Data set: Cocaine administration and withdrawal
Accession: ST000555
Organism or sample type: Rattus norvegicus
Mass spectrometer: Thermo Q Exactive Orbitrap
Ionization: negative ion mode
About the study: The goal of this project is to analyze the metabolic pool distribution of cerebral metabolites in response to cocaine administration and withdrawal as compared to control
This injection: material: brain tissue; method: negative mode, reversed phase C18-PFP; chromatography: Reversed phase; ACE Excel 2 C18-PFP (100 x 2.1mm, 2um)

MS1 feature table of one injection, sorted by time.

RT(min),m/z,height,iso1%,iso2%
3.13,300.1,5.8e3,-,-
3.13,847.4,5.7e3,-,-
3.13,228.1,3.9e4,-,-
3.13,791.9,1.2e4,-,-
3.13,631.7,6.6e3,-,-
3.14,998.7,4.8e4,43,-
3.14,619.4,4.4e4,43,12
3.14,754.0,4.2e4,40,-
3.14,511.0,4.0e4,25,7
3.14,752.0,3.6e4,-,-
3.14,229.2,2.0e4,26,-
3.14,627.8,1.7e4,37,-
3.14,774.8,1.5e4,-,-
3.14,750.0,1.5e4,77,-
3.14,225.1,1.4e4,-,-
3.14,322.1,1.3e4,-,-
3.14,564.7,1.0e4,-,-
3.14,632.7,9.0e3,-,-
3.14,566.9,8.2e3,30,26
3.14,443.2,8.1e3,-,-
3.14,630.7,7.9e3,-,-
3.14,777.8,7.7e3,54,-
3.14,527.0,7.4e3,-,-
3.14,789.9,7.3e3,57,-
3.14,369.2,6.0e3,-,-
3.14,323.1,5.6e3,-,-
3.15,507.0,4.0e4,-,-
3.15,753.1,2.9e4,-,-
3.15,996.7,2.1e4,-,-
3.15,756.0,2.0e4,32,-
3.15,775.8,1.9e4,44,-
3.15,773.9,1.7e4,-,-
3.15,929.1,1.2e4,-,-
3.15,630.0,1.1e4,-,-
3.15,633.0,1.0e4,-,-
3.15,632.0,9.9e3,-,-
3.15,757.9,7.9e3,52,-
3.15,387.2,7.1e3,-,-
3.15,873.5,5.8e3,69,-
3.15,994.7,1.5e4,84,-
3.15,771.8,1.4e4,43,-
3.15,792.9,1.2e4,80,-
3.15,959.5,8.7e3,57,-
3.15,525.0,8.0e3,-,-
3.15,770.0,7.5e3,-,-
3.15,854.8,6.6e3,-,-
3.16,325.9,9.2e3,-,-
3.16,354.1,8.7e3,-,-
3.16,594.4,7.8e3,-,-
3.16,328.0,7.3e3,-,-
3.16,950.7,5.8e3,86,-
3.17,951.4,6.1e3,-,-
3.19,881.9,6.9e3,-,-
3.19,870.9,6.7e3,-,-
3.19,605.0,6.1e3,60,-
3.20,431.2,7.3e3,-,-
3.20,223.2,5.7e3,-,-
3.21,719.4,8.1e3,-,-
3.21,871.5,6.1e3,-,-
3.22,975.2,7.8e3,-,-
3.22,739.9,6.1e3,-,-
3.23,968.4,1.6e4,54,-
3.23,974.7,6.2e3,-,-
3.23,991.5,6.2e3,-,-
3.23,285.2,1.1e4,-,-
3.23,867.7,1.1e4,-,-
3.23,867.2,9.1e3,69,-
3.23,158.1,8.6e3,-,-
3.23,473.2,7.9e3,-,-
3.23,756.5,7.4e3,52,-
3.24,488.2,1.1e4,24,-
3.24,952.0,5.9e3,-,-
3.25,965.0,7.9e3,-,-
3.26,962.1,7.9e3,-,-
3.27,907.6,1.0e4,-,-
3.27,320.0,7.3e3,-,-
3.27,403.3,6.3e3,-,-
3.27,391.2,1.0e4,35,20
3.27,919.4,8.0e3,-,-
3.27,819.0,7.7e3,-,-
3.27,302.1,5.7e3,-,-
3.28,800.9,1.3e4,-,-
3.28,675.2,9.3e3,30,-
3.28,812.7,8.8e3,-,-
3.28,359.1,8.1e3,-,-
3.28,174.1,6.9e3,-,-
3.29,801.6,2.2e4,19,-
3.29,811.9,6.2e3,-,-
3.30,943.3,1.1e4,48,-
3.30,844.3,7.4e3,80,-
3.31,197.1,9.4e3,-,-
3.31,341.1,5.8e3,-,-
3.31,322.2,8.0e3,-,-
3.31,590.2,6.3e3,-,-
3.31,426.4,5.9e3,-,-
3.32,787.3,1.4e4,-,-
3.32,854.4,7.0e3,-,-
3.32,590.6,6.7e3,-,-
3.33,986.7,1.5e4,-,-
3.34,815.7,1.7e4,31,-
